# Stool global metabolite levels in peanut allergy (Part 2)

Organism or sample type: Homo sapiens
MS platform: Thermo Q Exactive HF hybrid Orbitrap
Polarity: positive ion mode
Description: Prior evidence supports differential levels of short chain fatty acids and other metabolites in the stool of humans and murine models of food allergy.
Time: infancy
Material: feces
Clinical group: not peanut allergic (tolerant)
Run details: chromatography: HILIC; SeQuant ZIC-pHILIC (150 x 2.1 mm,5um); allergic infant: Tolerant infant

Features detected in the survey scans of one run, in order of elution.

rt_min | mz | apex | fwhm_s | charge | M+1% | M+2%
3.49 | 318.2273 | 1.1e5 | 7 | - | - | -
3.49 | 279.1340 | 1.0e5 | 26 | - | - | -
3.49 | 366.2267 | 9.7e4 | 19 | - | - | -
3.51 | 471.2831 | 5.8e5 | 13 | 1 | 26 | -
3.51 | 364.2690 | 4.7e5 | 11 | - | - | -
3.51 | 337.1758 | 4.6e5 | 13 | 1 | 24 | -
3.51 | 441.3741 | 4.5e5 | 19 | 1 | 30 | -
3.51 | 542.2920 | 4.4e5 | 11 | - | - | -
3.51 | 184.0607 | 4.0e5 | 16 | - | - | -
3.51 | 452.3094 | 4.0e5 | 13 | - | - | -
3.51 | 456.3672 | 3.9e5 | 20 | - | - | -
3.51 | 291.1962 | 3.6e5 | 11 | - | - | -
3.51 | 407.2808 | 3.6e5 | 11 | - | - | -
3.51 | 213.1487 | 3.5e5 | 13 | - | - | -
3.51 | 432.2395 | 3.3e5 | 15 | 1 | 43 | -
3.51 | 432.2432 | 3.1e5 | 16 | - | - | -
3.51 | 407.2775 | 3.0e5 | 13 | - | - | -
3.51 | 360.2382 | 2.8e5 | 20 | - | - | -
3.51 | 443.3002 | 2.6e5 | 9 | - | - | -
3.51 | 265.1549 | 2.2e5 | 14 | - | - | -
3.51 | 423.2730 | 2.2e5 | 11 | - | - | -
3.51 | 239.1641 | 2.1e5 | 21 | - | - | -
3.51 | 262.1657 | 2.1e5 | 9 | - | - | -
3.51 | 384.2384 | 1.9e5 | 21 | - | - | -
3.51 | 282.1905 | 1.9e5 | 27 | - | - | -
3.51 | 388.2710 | 1.8e5 | 28 | - | - | -
3.51 | 338.2313 | 1.8e5 | 16 | - | - | -
3.51 | 275.1394 | 1.8e5 | 11 | - | - | -
3.51 | 155.1071 | 1.7e5 | 44 | - | - | -
3.51 | 329.2314 | 1.7e5 | 42 | - | - | -
3.51 | 430.3182 | 1.7e5 | 11 | - | - | -
3.51 | 347.2416 | 1.7e5 | 15 | - | - | -
3.51 | 255.1586 | 1.6e5 | 20 | - | - | -
3.51 | 354.2861 | 1.6e5 | 55 | - | - | -
3.51 | 305.2323 | 1.6e5 | 9 | - | - | -
3.51 | 307.1897 | 1.5e5 | 21 | - | - | -
3.51 | 353.2480 | 1.5e5 | 11 | - | - | -
3.51 | 420.2584 | 1.5e5 | 11 | - | - | -
3.51 | 441.2841 | 1.4e5 | 11 | - | - | -
3.51 | 366.2004 | 1.4e5 | 13 | - | - | -
3.51 | 251.1644 | 1.3e5 | 18 | - | - | -
3.51 | 386.2553 | 1.3e5 | 21 | - | - | -
3.51 | 495.3338 | 1.3e5 | 30 | - | - | -
3.51 | 667.2955 | 1.2e5 | 13 | - | - | -
3.51 | 365.1732 | 1.2e5 | 9 | - | - | -
3.51 | 605.2942 | 1.1e5 | 17 | - | - | -
3.51 | 416.2628 | 1.0e5 | 24 | - | - | -
3.55 | 239.1491 | 5.7e5 | 9 | - | - | -
3.55 | 542.2875 | 5.0e5 | 11 | - | - | -
3.55 | 609.3278 | 4.8e5 | 8 | - | - | -
3.55 | 321.1448 | 4.7e5 | 11 | 1 | 16 | -
3.55 | 338.2334 | 4.3e5 | 6 | - | - | -
3.55 | 452.3134 | 4.3e5 | 11 | 1 | 25 | -
3.55 | 293.2115 | 4.0e5 | 11 | 1 | 29 | -
3.55 | 468.2517 | 3.8e5 | 9 | 1 | 42 | -
3.55 | 468.2470 | 3.6e5 | 9 | 1 | 45 | -
3.55 | 336.1911 | 3.5e5 | 7 | - | - | -
3.55 | 325.2008 | 3.4e5 | 18 | 1 | 34 | -
3.55 | 336.2166 | 3.3e5 | 9 | - | - | -
3.55 | 346.2598 | 3.1e5 | 42 | - | - | -
3.55 | 832.5924 | 3.1e5 | 7 | 1 | 61 | -
3.55 | 332.2178 | 2.9e5 | 13 | - | - | -
3.55 | 378.2486 | 2.7e5 | 11 | - | - | -
3.55 | 601.2694 | 2.6e5 | 9 | 1 | 34 | -
3.55 | 390.2865 | 2.6e5 | 9 | - | - | -
3.55 | 767.3510 | 2.3e5 | 7 | - | - | -
3.55 | 245.1495 | 2.3e5 | 14 | - | - | -
3.55 | 345.2282 | 2.3e5 | 18 | - | - | -
3.55 | 416.2998 | 2.3e5 | 14 | - | - | -
3.55 | 605.3015 | 2.2e5 | 7 | - | - | -
3.55 | 402.2337 | 2.2e5 | 6 | - | - | -
3.55 | 601.2635 | 2.2e5 | 11 | 1 | 40 | -
3.55 | 547.3026 | 2.1e5 | 7 | - | - | -
3.55 | 458.3133 | 2.1e5 | 9 | - | - | -
3.55 | 306.2269 | 2.1e5 | 11 | - | - | -
3.55 | 257.1490 | 2.1e5 | 27 | - | - | -
3.55 | 446.2602 | 2.1e5 | 8 | - | - | -
3.55 | 389.2696 | 2.0e5 | 11 | - | - | -
3.55 | 240.1229 | 2.0e5 | 9 | - | - | -
3.55 | 450.2940 | 1.9e5 | 9 | - | - | -
3.55 | 440.3028 | 1.9e5 | 13 | - | - | -
3.55 | 315.1921 | 1.9e5 | 9 | - | - | -
3.55 | 418.2619 | 1.8e5 | 9 | - | - | -
3.55 | 275.2010 | 1.8e5 | 7 | - | - | -
3.55 | 376.2334 | 1.8e5 | 13 | - | - | -
3.55 | 255.1597 | 1.6e5 | 20 | - | - | -
3.55 | 460.2885 | 1.6e5 | 13 | - | - | -
3.55 | 436.2897 | 1.6e5 | 7 | - | - | -
3.55 | 303.1343 | 1.6e5 | 11 | - | - | -
3.55 | 275.1600 | 1.6e5 | 14 | - | - | -
3.55 | 623.3042 | 1.5e5 | 9 | - | - | -
3.55 | 218.1387 | 1.5e5 | 32 | - | - | -
3.55 | 358.2232 | 1.5e5 | 11 | - | - | -
3.55 | 386.2521 | 1.5e5 | 23 | - | - | -
3.55 | 460.3285 | 1.5e5 | 11 | - | - | -
3.55 | 430.3151 | 1.4e5 | 13 | - | - | -
3.55 | 352.2485 | 1.4e5 | 11 | - | - | -
3.55 | 368.2179 | 1.4e5 | 11 | - | - | -
3.55 | 166.0866 | 1.4e5 | 14 | - | - | -
3.55 | 329.2334 | 1.4e5 | 42 | - | - | -
3.55 | 374.2884 | 1.4e5 | 30 | - | - | -
3.55 | 392.2276 | 1.4e5 | 8 | - | - | -
3.55 | 428.3011 | 1.4e5 | 11 | - | - | -
3.55 | 484.3298 | 1.4e5 | 15 | - | - | -
3.55 | 402.2468 | 1.3e5 | 15 | - | - | -
3.55 | 249.1235 | 1.3e5 | 9 | - | - | -
3.55 | 414.2859 | 1.3e5 | 6 | - | - | -
3.55 | 198.1127 | 1.3e5 | 28 | - | - | -
3.55 | 641.3161 | 1.3e5 | 9 | - | - | -
3.55 | 500.3585 | 1.2e5 | 20 | - | - | -
3.55 | 430.2792 | 1.2e5 | 17 | - | - | -
3.55 | 469.3502 | 1.2e5 | 18 | - | - | -
3.55 | 323.1855 | 1.2e5 | 13 | - | - | -
3.55 | 283.1905 | 1.2e5 | 11 | - | - | -
3.55 | 404.2653 | 1.1e5 | 25 | - | - | -
3.55 | 382.2439 | 1.1e5 | 11 | - | - | -
3.55 | 430.2262 | 1.1e5 | 9 | - | - | -
3.55 | 245.1384 | 1.1e5 | 18 | - | - | -
3.55 | 513.3418 | 1.0e5 | 7 | - | - | -
3.55 | 439.3554 | 1.0e5 | 37 | - | - | -
3.55 | 356.2437 | 9.7e4 | 9 | - | - | -
3.58 | 292.2123 | 5.0e5 | 9 | - | - | -
3.58 | 444.2941 | 5.0e5 | 13 | 1 | 38 | -
3.58 | 391.2835 | 4.2e5 | 14 | 1 | 31 | -
3.58 | 460.2931 | 2.8e5 | 9 | - | - | -
3.58 | 220.0969 | 2.6e5 | 17 | - | - | -
3.58 | 343.2121 | 2.2e5 | 13 | 1 | 20 | -
3.58 | 608.3132 | 2.1e5 | 11 | - | - | -
3.58 | 446.3101 | 2.0e5 | 8 | - | - | -
3.58 | 371.2599 | 2.0e5 | 9 | - | - | -
3.58 | 426.4794 | 1.9e5 | 11 | - | - | -
3.58 | 269.1496 | 1.8e5 | 16 | - | - | -
3.58 | 373.2432 | 1.8e5 | 13 | - | - | -
3.58 | 423.2755 | 1.7e5 | 7 | - | - | -
3.58 | 402.2504 | 1.6e5 | 13 | 1 | 44 | -
3.58 | 945.5033 | 1.6e5 | 14 | 1 | 51 | -
3.58 | 440.2978 | 1.6e5 | 15 | - | - | -
3.58 | 547.3099 | 1.6e5 | 6 | - | - | -
3.58 | 390.2836 | 1.6e5 | 24 | - | - | -
3.58 | 283.1650 | 1.5e5 | 8 | - | - | -
3.58 | 482.2846 | 1.5e5 | 11 | - | - | -
3.58 | 425.2920 | 1.4e5 | 9 | - | - | -
3.58 | 266.1386 | 1.4e5 | 11 | - | - | -
3.58 | 258.1329 | 1.4e5 | 22 | - | - | -
3.58 | 425.2882 | 1.4e5 | 15 | - | - | -
3.58 | 304.1744 | 1.4e5 | 27 | - | - | -
3.58 | 959.5200 | 1.3e5 | 16 | - | - | -
3.58 | 412.3062 | 1.2e5 | 15 | - | - | -
3.58 | 340.2585 | 1.2e5 | 16 | - | - | -
3.58 | 306.1902 | 1.1e5 | 15 | - | - | -
3.58 | 258.1701 | 1.1e5 | 18 | - | - | -
3.58 | 387.2496 | 1.0e5 | 12 | - | - | -
3.58 | 334.2221 | 1.0e5 | 27 | - | - | -
3.58 | 274.1648 | 1.0e5 | 18 | - | - | -
3.58 | 366.2037 | 9.9e4 | 24 | - | - | -
3.58 | 316.1866 | 9.8e4 | 9 | - | - | -
3.58 | 456.2948 | 9.7e4 | 30 | - | - | -
3.61 | 511.2817 | 5.2e5 | 19 | 1 | 32 | -
3.61 | 307.1649 | 4.1e5 | 13 | 1 | 25 | -
3.61 | 305.1819 | 2.2e5 | 14 | - | - | -
3.61 | 274.1440 | 1.8e5 | 10 | - | - | -
3.61 | 496.3029 | 1.6e5 | 34 | - | - | -
3.61 | 398.2275 | 1.2e5 | 13 | - | - | -
3.61 | 439.3594 | 1.1e5 | 24 | - | - | -
3.64 | 209.1175 | 4.4e5 | 26 | - | - | -
3.64 | 484.3007 | 3.9e5 | 18 | 1 | 26 | -
3.64 | 391.2857 | 2.7e5 | 29 | - | - | -
3.64 | 489.2998 | 2.4e5 | 14 | 1 | 35 | -
3.64 | 175.0604 | 1.9e5 | 20 | - | - | -
3.64 | 270.1695 | 1.8e5 | 13 | - | - | -
3.64 | 205.0708 | 1.6e5 | 18 | - | - | -
3.64 | 452.2659 | 1.1e5 | 12 | - | - | -
3.67 | 292.1740 | 5.8e5 | 16 | 2 | 24 | -
3.67 | 511.2861 | 4.7e5 | 17 | 1 | 35 | -
3.67 | 185.1289 | 4.6e5 | 21 | - | - | -
3.67 | 208.0971 | 4.2e5 | 23 | - | - | -
3.67 | 263.1388 | 2.8e5 | 34 | - | - | -
3.67 | 288.1813 | 2.8e5 | 27 | - | - | -
3.67 | 425.2406 | 2.6e5 | 23 | - | - | -
3.67 | 244.1544 | 2.6e5 | 24 | - | - | -
3.67 | 192.1597 | 2.4e5 | 22 | - | - | -
3.67 | 300.3434 | 2.3e5 | 13 | - | - | -
3.67 | 487.2818 | 2.0e5 | 13 | 1 | 46 | -
3.67 | 300.2025 | 2.0e5 | 5 | - | - | -
3.67 | 215.1392 | 1.8e5 | 30 | - | - | -
3.67 | 286.1651 | 1.0e5 | 7 | - | - | -
3.70 | 185.1286 | 4.5e5 | 22 | - | - | -
3.70 | 288.1797 | 3.1e5 | 39 | - | - | -
3.70 | 302.2071 | 2.9e5 | 22 | - | - | -
3.70 | 117.1026 | 2.7e5 | 16 | - | - | -
3.70 | 487.2870 | 1.7e5 | 16 | - | - | -
3.70 | 173.0747 | 1.3e5 | 13 | - | - | -
3.70 | 260.1863 | 1.3e5 | 27 | - | - | -
3.70 | 139.0180 | 1.2e5 | 14 | - | - | -
3.72 | 312.2176 | 3.0e5 | 18 | 1 | 21 | -
3.72 | 442.3181 | 2.2e5 | 22 | 1 | 31 | -
3.72 | 607.3158 | 1.1e5 | 11 | - | - | -
3.75 | 263.1402 | 1.8e5 | 14 | - | - | -
3.75 | 268.1647 | 1.2e5 | 21 | - | - | -
3.77 | 227.1279 | 6.2e5 | 26 | - | - | -
